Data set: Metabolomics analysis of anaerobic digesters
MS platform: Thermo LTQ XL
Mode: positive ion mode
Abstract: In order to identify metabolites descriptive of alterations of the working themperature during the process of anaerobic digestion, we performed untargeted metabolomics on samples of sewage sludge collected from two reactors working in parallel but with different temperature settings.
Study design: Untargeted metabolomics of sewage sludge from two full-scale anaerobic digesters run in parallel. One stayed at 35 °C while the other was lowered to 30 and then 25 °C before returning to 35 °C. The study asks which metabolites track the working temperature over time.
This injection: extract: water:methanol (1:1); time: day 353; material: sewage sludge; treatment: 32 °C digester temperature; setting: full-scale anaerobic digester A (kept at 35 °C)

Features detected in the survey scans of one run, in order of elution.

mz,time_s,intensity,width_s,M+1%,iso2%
483.622,683,4.9e4,26,31,-
104.977,683,4.1e4,33,-,-
260.928,683,2.7e4,42,-,-
464.126,683,2.5e4,23,-,-
507.328,683,1.9e4,13,-,-
530.981,683,1.8e4,24,-,-
388.036,683,1.6e4,11,-,-
366.975,683,9.8e4,61,-,-
332.074,683,4.8e4,40,-,-
426.988,683,4.3e4,21,-,-
615.184,683,4.1e4,24,-,-
178.125,683,3.3e4,29,-,-
412.582,683,1.7e4,6,-,-
199.039,683,1.2e4,5,-,-
390.099,684,2.6e5,59,12,-
286.970,685,2.6e4,15,-,-
186.975,685,2.1e4,14,-,-
460.622,685,2.1e4,15,-,-
510.057,685,1.9e4,17,-,-
277.062,685,1.8e4,40,-,-
299.044,685,1.5e4,9,-,-
594.204,686,5.2e4,32,-,-
453.083,686,2.4e4,35,-,-
458.636,686,2.0e4,8,-,-
382.950,686,1.4e4,6,-,-
309.099,687,3.0e5,106,10,-
287.117,687,1.7e5,19,-,-
344.984,687,9.0e4,59,-,-
331.081,687,7.6e4,10,-,-
122.964,687,4.5e4,11,-,-
74.096,687,4.1e4,21,-,-
308.087,687,4.0e4,21,-,-
106.996,687,1.9e4,15,-,-
326.067,688,5.6e4,19,-,-
413.085,688,2.7e4,20,-,-
268.976,688,1.3e4,6,-,-
368.051,688,1.1e4,10,-,-
284.972,689,3.5e5,59,8,-
346.051,689,8.2e4,55,-,-
204.967,689,3.7e4,32,-,-
595.197,689,3.3e4,15,-,-
82.945,689,2.4e4,15,-,-
610.178,689,9.0e3,5,-,-
308.090,690,5.2e4,12,-,-
106.971,690,2.2e4,14,-,-
491.608,690,1.7e4,6,-,-
451.616,690,1.6e4,18,-,-
331.074,690,1.4e4,5,-,-
60.044,691,3.7e5,38,-,-
386.073,691,2.0e4,64,-,-
180.894,691,1.5e4,8,-,-
453.136,692,2.4e4,16,-,-
62.981,692,2.3e4,7,-,-
324.075,692,1.9e4,11,-,-
367.979,692,1.6e4,5,-,-
289.113,692,1.5e4,5,-,-
347.055,692,1.1e4,9,-,-
375.250,693,2.4e4,18,-,-
471.612,693,1.7e4,15,-,-
479.276,693,1.7e4,11,-,-
308.105,694,2.9e4,7,-,-
286.122,694,2.5e4,15,-,-
99.360,694,1.1e4,8,-,-
326.067,695,5.8e4,11,-,-
308.104,696,3.1e4,37,-,-
158.912,696,9.7e3,5,-,-
203.972,697,2.4e4,6,-,-
311.095,697,1.6e4,33,-,-
300.946,697,5.3e4,33,-,-
428.054,697,3.2e4,48,-,-
138.938,697,2.7e4,6,-,-
330.060,697,2.3e4,16,-,-
78.955,697,1.9e4,14,-,-
610.178,697,1.8e4,6,-,-
308.111,697,1.5e4,6,-,-
186.921,697,7.5e3,6,-,-
288.119,698,2.0e4,11,-,-
180.894,698,1.3e4,19,-,-
112.896,698,9.4e3,4,-,-
325.073,699,8.4e4,22,-,-
64.019,699,1.6e4,7,-,-
286.106,700,3.1e4,29,-,-
287.117,702,2.5e5,24,-,-
173.078,702,8.9e3,8,-,-
88.075,703,7.3e4,39,-,-
124.086,703,7.9e3,7,-,-
286.106,704,2.7e4,35,-,-
123.092,704,2.7e4,9,-,-
242.961,704,1.4e4,37,-,-
214.083,704,1.3e4,19,-,-
74.096,705,5.7e4,10,-,-
82.026,705,3.5e4,17,-,-
382.949,705,1.8e4,28,-,-
156.042,705,1.7e4,34,-,-
391.102,707,1.9e4,23,-,-
321.047,707,1.3e4,5,-,-
368.051,708,1.2e4,12,-,-
188.999,708,1.2e4,8,-,-
442.961,708,1.1e4,13,-,-
195.079,709,2.2e5,15,7,-
217.061,709,1.0e5,9,-,-
239.043,709,3.0e4,9,-,-
450.651,709,2.7e4,5,-,-
324.076,709,1.7e4,13,-,-
164.948,709,8.5e3,5,-,-
104.990,710,7.6e4,10,-,-
220.941,710,1.8e4,30,-,-
326.067,711,6.2e4,11,-,-
286.120,711,3.7e4,28,-,-
308.252,711,9.1e3,17,-,-
286.254,712,8.6e3,10,-,-
142.938,712,2.4e4,15,-,-
82.945,712,2.3e4,12,-,-
104.996,712,1.9e4,13,-,-
76.075,712,1.8e4,19,-,-
324.062,712,1.6e4,11,-,-
212.106,713,2.4e4,16,-,-
289.112,713,2.1e4,15,-,-
286.097,713,1.5e4,13,-,-
105.042,714,1.7e5,31,-,-
144.927,714,1.8e4,26,-,-
611.172,714,1.4e4,28,-,-
122.964,715,6.1e4,50,-,-
96.921,715,4.6e4,28,-,-
104.990,716,5.6e4,11,-,-
164.106,716,1.5e4,9,-,-
158.912,716,1.2e4,15,-,-
153.063,716,9.0e3,6,-,-
180.987,717,5.0e4,28,-,-
406.072,717,4.1e4,64,-,-
233.035,717,2.4e4,23,-,-
176.139,717,9.6e3,4,-,-
164.920,717,9.6e3,8,-,-
81.988,718,6.4e4,47,-,-
286.124,718,1.9e4,10,-,-
479.275,718,1.6e4,19,-,-
121.974,718,1.3e4,8,-,-
65.012,718,1.0e4,4,-,-
420.280,718,9.1e3,13,-,-
136.940,719,3.2e5,50,-,-
218.943,719,8.8e4,49,-,-
308.103,719,3.0e4,14,-,-
331.081,719,2.9e4,8,-,-
114.091,720,1.1e4,19,-,-
451.150,720,2.9e4,11,-,-
142.938,720,1.5e4,12,-,-
165.109,721,4.2e4,16,-,-
366.054,721,3.6e4,17,-,-
82.026,721,3.2e4,19,-,-
428.055,721,2.1e4,13,-,-
80.993,721,1.8e4,7,-,-
609.175,722,6.7e4,50,25,-
80.948,723,4.5e4,20,-,-
452.635,723,1.8e4,14,-,-
138.938,724,3.8e4,34,-,-
268.097,724,3.4e4,7,-,-
222.152,724,1.6e4,72,-,-
105.007,724,1.1e4,24,-,-
122.945,724,9.4e3,10,-,-
98.918,725,1.7e4,43,-,-
269.100,725,1.7e4,19,-,-
289.113,725,1.6e4,51,-,-
286.098,725,1.6e4,8,-,-
106.971,725,1.2e4,6,-,-
288.117,726,2.6e4,28,-,-
286.107,727,4.5e4,10,-,-
120.969,727,1.7e4,10,-,-
324.062,727,1.4e4,5,-,-
186.991,727,1.0e4,5,-,-
325.073,727,1.0e5,40,-,-
286.120,727,4.4e4,17,-,-
308.103,727,3.0e4,19,-,-
265.112,727,1.7e4,18,-,-
601.690,727,1.6e4,11,-,-
308.111,727,1.0e4,8,-,-
326.067,728,6.8e4,17,16,-
346.163,728,1.5e4,27,-,-
214.083,728,1.4e4,46,-,-
596.201,728,1.0e4,6,-,-
64.008,729,1.0e4,23,-,-
308.113,729,9.3e3,7,-,-
593.201,730,2.2e5,53,19,-
96.921,730,4.3e4,43,-,-
80.948,730,3.7e4,16,-,-
451.150,730,3.4e4,38,-,-
286.099,730,1.9e4,12,-,-
451.646,730,1.9e4,37,-,-
286.128,730,1.7e4,11,-,-
308.079,730,1.2e4,12,-,-
308.083,730,1.1e4,6,-,-
217.104,730,7.9e3,13,-,-
268.103,731,3.8e4,16,-,-
308.106,731,2.3e4,14,-,-
268.098,732,3.5e4,8,-,-
311.095,732,1.7e4,86,-,-
471.353,732,1.4e4,8,-,-
121.974,732,9.2e3,11,-,-
458.347,732,8.5e3,9,-,-
164.107,733,3.2e4,13,-,-
266.157,733,1.1e4,18,-,-
463.302,734,3.0e4,52,-,-
601.188,734,2.0e4,17,-,-
426.987,734,1.1e4,9,-,-
204.967,734,1.1e4,10,-,-
186.992,734,8.5e3,9,-,-
450.649,735,9.2e4,37,-,-
360.958,735,3.4e4,9,-,-
345.170,735,3.0e4,13,-,-
151.096,735,1.0e4,13,-,-
106.971,735,1.0e4,24,-,-
193.144,735,9.3e3,7,-,-
122.945,735,9.2e3,21,-,-
204.016,735,7.2e3,7,-,-
391.284,735,1.0e4,24,-,-
98.918,736,1.7e4,20,-,-
243.288,736,7.7e3,9,-,-
326.067,737,7.5e4,19,-,-
458.636,737,4.5e4,36,42,-
120.964,737,2.0e4,15,-,-
131.162,737,8.6e3,12,-,-
165.109,738,7.3e4,13,-,-
502.373,738,7.9e3,11,-,-
162.951,738,7.3e3,8,-,-
268.098,739,3.6e4,8,-,-
362.025,739,1.1e4,20,-,-
370.295,739,1.0e4,21,-,-
602.187,740,1.3e4,18,-,-
220.941,740,1.1e4,4,-,-
384.025,740,9.6e3,18,-,-
507.328,741,2.2e4,29,-,-
82.945,741,1.5e4,28,-,-
414.321,743,1.4e4,15,-,-
158.912,743,7.4e3,16,-,-
303.068,743,3.1e4,5,-,-
382.028,743,2.4e4,59,-,-
346.163,743,2.0e4,27,-,-
164.116,743,1.2e4,17,-,-
195.079,743,9.1e3,5,-,-
260.044,744,1.1e4,25,-,-
207.159,744,9.0e3,12,-,-
65.012,744,8.3e3,7,-,-
204.141,745,2.6e4,81,-,-
118.086,745,1.7e4,9,-,-
344.167,746,3.2e5,49,10,-
80.948,746,3.4e4,7,-,-
697.520,746,1.7e4,12,-,-
452.149,746,1.2e4,8,-,-
328.064,746,1.1e4,9,-,-
308.104,748,2.2e4,11,-,-
593.701,748,2.1e4,6,-,-
256.973,748,1.2e4,11,-,-
104.107,749,4.5e4,18,-,-
268.096,749,4.0e4,7,-,-
212.086,749,3.5e4,60,-,-
82.026,749,2.0e4,15,-,-
277.061,749,9.1e3,8,-,-
60.043,749,8.1e3,35,-,-
286.106,750,4.0e4,26,-,-
286.127,750,1.7e4,71,-,-
146.093,750,1.6e4,4,-,-
77.071,751,1.4e4,24,-,-
269.101,751,1.3e4,17,-,-
136.940,751,2.6e5,36,-,-
146.018,751,2.2e4,9,-,-
324.061,751,1.4e4,20,-,-
124.094,751,1.1e4,17,-,-
294.929,751,7.8e3,9,-,-
158.985,751,7.7e3,17,-,-
288.110,752,1.9e5,102,-,-
326.067,752,7.2e4,15,-,-
611.172,752,1.6e4,20,-,-
464.306,752,7.4e3,13,-,-
338.966,752,7.4e3,4,-,-
165.109,753,1.1e5,15,-,-
104.107,753,3.6e4,10,-,-
449.216,753,3.3e4,75,-,-
459.634,753,1.0e4,4,-,-
193.143,753,9.3e3,12,-,-
286.127,754,1.8e4,42,-,-
204.967,754,1.0e4,11,-,-
287.117,755,3.5e5,53,8,-
165.113,755,1.3e5,24,-,-
170.128,755,3.5e4,54,-,-
112.895,755,1.6e4,36,-,-
150.094,755,1.1e4,16,-,-
219.097,755,1.1e4,8,-,-
194.697,755,8.7e3,51,-,-
268.103,756,3.1e4,30,-,-
164.106,756,2.9e4,18,-,-
386.073,756,1.8e4,46,-,-
164.102,756,1.2e4,45,-,-
402.047,756,1.2e4,88,-,-
117.113,756,8.1e3,8,-,-
165.109,757,1.1e5,4,-,-
60.063,757,1.6e4,13,-,-
420.279,757,1.3e4,59,-,-
124.086,757,1.3e4,21,-,-
268.097,759,3.0e4,15,-,-
199.180,759,8.1e3,9,-,-
324.078,759,1.7e4,22,-,-
131.162,759,1.0e4,21,-,-
114.892,759,9.6e3,13,-,-
286.098,760,1.8e4,36,-,-
326.067,761,6.2e4,19,-,-
459.138,763,1.4e4,8,-,-
451.647,763,1.1e4,17,-,-
164.049,763,7.3e3,15,-,-
176.139,764,2.5e4,45,-,-
286.130,764,1.7e4,9,-,-
268.084,764,8.3e3,7,-,-
74.096,765,1.1e5,37,-,-
80.948,765,1.8e4,9,-,-
308.103,765,1.4e4,17,-,-
243.287,765,7.2e3,9,-,-
165.109,766,1.2e5,9,-,-
326.068,766,5.5e4,38,-,-
77.071,766,1.3e4,15,-,-
83.060,766,1.1e4,12,-,-
384.026,766,9.4e3,12,-,-
324.077,767,1.4e4,11,-,-
61.047,767,9.5e3,15,-,-
325.073,768,8.0e4,11,-,-
82.026,768,2.4e4,29,-,-
289.113,768,1.8e4,6,-,-
114.091,768,1.4e4,12,-,-
268.103,769,3.1e4,39,-,-
288.202,769,1.7e4,20,-,-
131.162,769,1.2e4,49,-,-
164.119,769,8.6e3,14,-,-
164.107,770,5.1e4,14,-,-
158.912,770,1.4e4,9,-,-
241.049,770,8.8e3,9,-,-
286.133,770,8.5e3,5,-,-
207.159,771,1.3e4,10,-,-
167.110,771,8.3e3,8,-,-
306.264,771,7.4e3,7,-,-
324.077,772,1.4e4,11,-,-
364.091,774,4.0e4,80,-,-
458.348,774,1.4e4,15,-,-
270.093,774,9.9e3,29,-,-
183.047,774,9.0e3,12,-,-
459.636,774,7.2e3,11,-,-
268.097,775,3.4e4,16,-,-
289.113,775,1.5e4,14,-,-
261.130,775,1.1e4,19,-,-
305.157,775,9.1e3,18,-,-
158.983,775,8.3e3,11,-,-
286.120,776,4.7e4,23,-,-
286.108,776,3.7e4,18,-,-
60.045,776,1.1e4,7,-,-
243.287,777,9.1e3,14,-,-
567.329,777,8.4e3,6,-,-
286.122,778,3.2e4,31,-,-
324.063,778,1.3e4,6,-,-
114.893,778,7.3e3,13,-,-
325.073,779,6.7e4,30,-,-
158.996,779,4.7e4,39,-,-
96.921,779,2.9e4,17,-,-
64.015,779,2.4e4,12,-,-
286.127,779,1.2e4,11,-,-
406.073,779,1.1e4,20,-,-
114.091,779,1.1e4,15,-,-
310.100,779,8.6e3,8,-,-
287.121,779,8.6e3,6,-,-
286.129,780,1.3e4,12,-,-
121.969,780,1.0e4,20,-,-
508.331,781,9.8e3,6,-,-
81.987,782,5.8e4,52,-,-
80.948,782,1.7e4,12,-,-
193.144,782,9.8e3,13,-,-
240.015,782,9.2e3,14,-,-
384.025,783,7.8e3,9,-,-
289.113,784,1.4e4,23,-,-
241.049,784,9.5e3,7,-,-
100.112,784,8.7e3,13,-,-
136.940,785,2.2e5,6,-,-
118.086,785,2.1e4,30,-,-
104.107,785,1.9e4,12,-,-
284.085,786,9.1e3,20,-,-
178.125,787,5.4e4,50,-,-
324.078,787,1.2e4,10,-,-
123.091,789,2.7e5,37,-,-
164.106,789,6.1e4,4,-,-
370.295,789,1.4e4,34,-,-
166.112,789,1.3e4,15,-,-
146.094,789,1.2e4,10,-,-
158.984,789,1.1e4,10,-,-
199.180,790,9.5e3,67,-,-
308.090,791,8.3e3,5,-,-
80.948,791,1.5e4,7,-,-
310.100,791,8.5e3,12,-,-
74.096,792,1.4e5,28,-,-
88.075,792,1.2e5,124,-,-
192.141,792,1.2e5,139,-,-
419.276,792,3.8e4,126,-,-
66.149,792,1.9e4,7,-,-
167.110,792,1.1e4,12,-,-
195.122,792,9.1e3,6,-,-
269.099,792,8.9e3,7,-,-
179.129,792,8.0e3,5,-,-
